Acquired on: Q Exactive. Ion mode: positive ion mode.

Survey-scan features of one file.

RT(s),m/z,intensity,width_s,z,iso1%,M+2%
363,138.049,9.5e6,25,-,-,-
363,120.066,8.5e6,27,1,4,1
363,102.055,8.1e6,24,1,5,12
363,133.032,7.4e6,25,1,5,5
363,203.103,4.9e6,19,-,-,-
363,233.077,3.0e6,43,1,7,-
363,171.113,1.6e6,149,1,9,-
363,222.097,1.5e6,31,1,7,-
363,151.062,1.1e6,24,1,9,-
364,530.152,6.3e5,36,1,22,-
367,136.062,2.5e6,28,-,-,-
367,118.086,1.9e6,7,-,-,-
377,139.119,4.2e6,12,-,-,-
377,144.982,1.6e6,78,-,-,-
379,132.102,7.4e6,17,-,-,-
391,139.119,3.4e6,14,-,-,-
391,176.114,2.4e6,27,-,-,-
391,152.057,1.5e6,20,1,5,-
391,100.112,8.6e5,76,-,-,-
391,178.123,6.1e5,29,-,-,-
399,401.049,8.8e5,66,-,-,-
402,307.113,1.4e6,32,1,14,-
402,232.043,8.0e5,39,-,-,-
402,102.128,4.9e5,24,-,-,-
403,158.154,5.5e5,27,1,9,-
406,124.100,2.6e6,8,-,-,-
409,118.086,4.8e6,12,-,-,-
412,120.066,3.4e6,11,-,-,-
414,118.086,6.1e6,18,1,5,-
414,124.100,4.1e6,15,-,-,-
415,117.074,1.4e6,6,-,-,-
415,72.081,5.2e5,18,-,-,-
417,77.091,9.8e5,18,-,-,-
418,70.065,9.7e5,6,-,-,-
420,230.186,2.9e6,10,1,12,-
424,88.112,8.4e5,18,1,7,-
427,122.084,1.5e7,10,-,-,-
427,165.051,1.1e6,36,1,4,16
427,526.158,5.3e5,19,1,24,-
427,83.060,5.2e5,7,-,-,-
429,479.081,1.3e6,19,1,19,-
429,494.131,1.1e6,13,1,23,-
429,121.081,6.1e5,21,-,-,-
429,241.154,5.7e5,21,-,-,-
430,116.071,9.5e7,24,1,6,-
430,474.126,3.3e6,16,1,18,-
430,396.094,3.0e6,77,-,-,-
430,456.115,2.6e6,15,1,16,4
430,70.065,2.2e6,15,1,7,-
430,687.225,1.2e6,10,1,29,7
430,572.163,1.2e6,13,1,21,-
430,473.129,7.4e5,16,-,-,-
430,455.119,6.9e5,15,-,-,-
430,189.087,6.9e5,15,1,8,-
430,75.076,6.5e5,24,-,-,-
430,170.129,5.6e5,10,1,8,-
432,554.152,1.9e6,13,1,22,5
432,511.158,7.2e5,15,1,22,-
433,117.074,5.6e6,19,1,2,-
433,139.050,6.0e5,15,-,-,-
435,438.104,7.8e5,15,-,-,-
435,395.098,7.5e5,71,-,-,-
436,282.083,6.1e5,13,1,11,-
436,116.074,5.8e5,25,-,-,-
438,462.124,1.8e6,12,1,17,-
438,124.100,1.2e6,25,-,-,-
438,261.144,5.1e5,19,1,14,-
439,117.074,3.9e6,9,-,-,-
439,364.087,1.4e6,12,1,13,-
439,247.092,1.1e6,18,1,12,-
439,347.060,7.9e5,12,1,16,-
439,134.061,7.7e5,10,-,-,-
441,234.097,5.9e5,40,1,12,-
445,120.066,1.0e6,13,-,-,-
445,443.103,1.0e6,34,1,28,5
445,606.147,5.7e5,13,1,29,-
445,188.101,5.6e5,12,-,-,-
447,192.108,1.5e7,13,-,-,-
447,182.081,1.3e7,13,1,10,1
447,174.085,3.0e6,13,-,-,-
447,165.055,2.9e6,13,1,10,-
447,136.076,2.9e6,12,1,8,2
447,145.100,2.7e6,12,-,-,-
447,447.055,1.2e6,42,-,-,-
447,191.105,1.1e6,13,-,-,-
447,130.068,8.2e5,13,-,-,-
447,262.092,7.3e5,16,-,-,-
447,616.173,5.8e5,12,1,19,-
447,123.044,5.2e5,12,1,12,-
448,441.103,1.7e6,31,-,-,-
448,454.177,8.8e5,15,1,15,-
448,444.150,7.8e5,15,1,21,-
450,424.089,2.1e6,45,1,15,-
450,70.065,1.1e6,15,-,-,-
451,442.099,7.1e6,36,-,-,-
452,122.085,6.8e6,36,-,-,-
452,120.066,1.0e6,16,-,-,-
452,384.153,7.4e5,19,1,11,-
454,378.139,5.5e6,18,1,16,3
454,321.129,5.6e5,16,1,12,-
454,423.092,5.2e5,42,-,-,-
454,201.051,5.1e5,16,1,8,-
455,263.076,1.1e7,22,1,12,2
455,245.065,2.6e6,24,-,-,-
455,285.058,5.0e5,25,-,-,-
457,89.035,4.1e6,6,-,-,-
458,162.113,6.6e6,13,1,8,1
458,206.102,1.5e6,15,1,10,-
460,146.118,1.5e6,15,-,-,-
461,89.035,4.9e6,15,1,2,-
461,225.072,2.1e6,25,1,7,2
461,230.027,1.6e6,27,1,6,-
461,190.035,1.5e6,24,1,8,-
466,124.100,1.1e6,11,-,-,-
467,459.126,4.9e5,42,1,17,-
470,464.081,7.0e5,31,-,-,-
475,207.061,7.6e5,16,1,8,-
476,117.074,2.0e6,18,-,-,-
478,124.087,5.1e5,103,-,-,-
479,70.065,8.2e5,24,-,-,-
484,172.067,2.6e7,16,-,-,-
484,166.053,2.3e7,15,1,5,5
484,154.044,1.9e6,16,-,-,-
484,171.064,1.2e6,15,-,-,-
484,174.063,1.2e6,16,-,-,-
484,149.027,1.2e6,16,1,6,6
484,173.092,8.0e5,16,1,9,-
484,249.108,6.5e5,16,1,12,-
487,810.132,5.1e5,15,1,31,8
493,203.066,9.3e6,16,1,8,1
493,247.129,9.2e5,13,1,11,-
494,354.103,2.9e6,19,1,12,3
494,296.097,6.2e5,15,-,-,-
497,104.107,1.1e6,9,-,-,-
497,178.071,5.3e5,15,-,-,-
499,247.057,9.7e6,12,1,7,2
499,314.053,1.1e6,12,1,8,-
499,204.087,9.4e5,15,1,9,-
499,269.039,8.7e5,15,-,-,-
499,261.071,7.6e5,13,1,10,-
499,173.021,4.8e5,12,-,-,-
499,391.080,4.8e5,10,1,12,-
502,297.097,2.0e6,15,-,-,-
503,298.093,8.3e6,15,1,8,2
503,281.067,5.8e5,15,-,-,-
505,171.113,1.7e6,85,1,9,-
505,319.023,5.9e5,19,-,-,-
505,252.144,5.8e5,16,1,9,-
505,302.053,5.2e5,21,-,-,-
506,303.049,2.3e6,21,1,9,-
506,214.032,1.9e6,19,1,7,-
506,219.098,7.1e5,16,1,10,-
506,166.071,6.0e5,28,-,-,-
506,349.076,5.3e5,15,1,14,-
508,173.056,7.0e5,35,-,-,-
512,247.092,5.3e6,12,1,10,-
512,232.043,5.1e6,12,1,6,-
512,209.077,3.1e6,18,1,7,-
512,191.066,1.4e6,31,1,7,-
512,291.051,1.1e6,9,-,-,-
512,308.078,1.0e6,9,1,6,-
512,195.061,5.1e5,29,-,-,-
512,313.033,5.0e5,9,-,-,-
512,250.092,4.8e5,38,1,11,-
513,212.095,2.8e7,28,1,7,4
513,174.040,1.4e7,12,1,7,1
513,192.050,1.0e7,18,1,6,1
513,210.061,2.9e6,15,1,6,-
513,338.050,1.6e6,12,-,-,-
513,104.071,1.4e6,38,-,-,-
513,208.045,1.2e6,28,-,-,-
513,146.045,1.0e6,16,-,-,-
513,148.061,9.5e5,29,1,8,-
513,156.029,9.4e5,18,-,-,-
513,336.053,7.9e5,10,-,-,-
513,275.135,6.3e5,16,1,12,-
513,144.029,5.9e5,28,-,-,-
513,342.044,5.3e5,10,-,-,-
513,239.139,4.9e5,32,-,-,-
515,120.066,3.5e7,10,1,5,-
515,125.076,1.3e7,10,-,-,-
515,102.055,5.4e6,10,1,4,-
515,713.066,3.7e6,12,1,7,78
515,711.069,3.1e6,12,1,8,-
515,74.060,2.7e6,10,1,4,-
515,86.060,2.4e6,6,1,5,-
515,717.060,1.8e6,12,-,-,-
515,118.079,1.6e6,6,-,-,-
515,709.072,1.6e6,12,1,6,-
515,107.065,1.4e6,10,-,-,-
515,78.067,1.1e6,10,-,-,-
515,340.047,1.1e6,12,-,-,-
515,446.053,8.4e5,12,-,-,-
515,719.057,7.7e5,10,-,-,-
515,311.108,7.6e5,12,-,-,-
515,444.056,7.6e5,12,-,-,-
515,132.059,6.3e5,12,-,-,-
515,448.050,5.4e5,9,-,-,-
515,499.056,5.1e5,12,-,-,-
515,124.073,4.7e5,10,-,-,-
